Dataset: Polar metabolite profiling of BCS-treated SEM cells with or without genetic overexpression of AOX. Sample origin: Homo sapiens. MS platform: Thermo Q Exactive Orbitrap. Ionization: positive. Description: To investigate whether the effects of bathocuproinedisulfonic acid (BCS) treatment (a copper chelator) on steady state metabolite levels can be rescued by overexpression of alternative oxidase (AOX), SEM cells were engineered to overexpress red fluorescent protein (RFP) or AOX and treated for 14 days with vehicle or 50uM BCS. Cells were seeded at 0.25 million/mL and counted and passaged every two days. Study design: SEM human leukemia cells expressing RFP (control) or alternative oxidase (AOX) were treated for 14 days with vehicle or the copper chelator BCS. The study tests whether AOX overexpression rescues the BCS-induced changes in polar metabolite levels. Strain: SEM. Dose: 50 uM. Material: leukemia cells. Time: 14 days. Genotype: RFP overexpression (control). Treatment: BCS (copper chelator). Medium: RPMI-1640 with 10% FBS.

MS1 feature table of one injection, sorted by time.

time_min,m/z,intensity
2.93,190.049,1.1e5
2.93,523.089,7.6e4
2.93,224.164,6.4e4
2.93,186.148,6.1e4
2.93,461.205,4.4e4
2.95,199.107,6.5e4
2.95,216.195,5.5e4
2.95,314.340,5.0e4
2.95,624.026,4.6e4
2.95,311.185,4.1e4
2.98,265.070,1.9e5
2.98,132.065,7.8e4
2.98,290.268,7.2e4
2.98,174.076,6.7e4
2.98,103.955,6.5e4
2.98,217.093,6.4e4
2.98,72.044,5.6e4
2.98,269.963,5.0e4
2.98,227.211,4.5e4
2.98,294.205,4.3e4
2.98,227.164,4.2e4
3.00,118.050,2.8e5
3.00,202.180,2.7e5
3.00,208.154,2.7e5
3.00,128.051,2.1e5
3.00,190.097,1.9e5
3.00,74.060,1.8e5
3.00,137.071,1.6e5
3.00,113.071,9.5e4
3.00,89.071,8.6e4
3.00,270.115,5.6e4
3.00,212.128,4.0e4
3.03,256.092,5.8e5
3.03,149.071,4.1e5
3.03,157.170,2.1e5
3.03,278.074,1.1e5
3.03,134.081,8.0e4
3.03,180.065,7.6e4
3.03,233.914,6.5e4
3.03,235.912,5.7e4
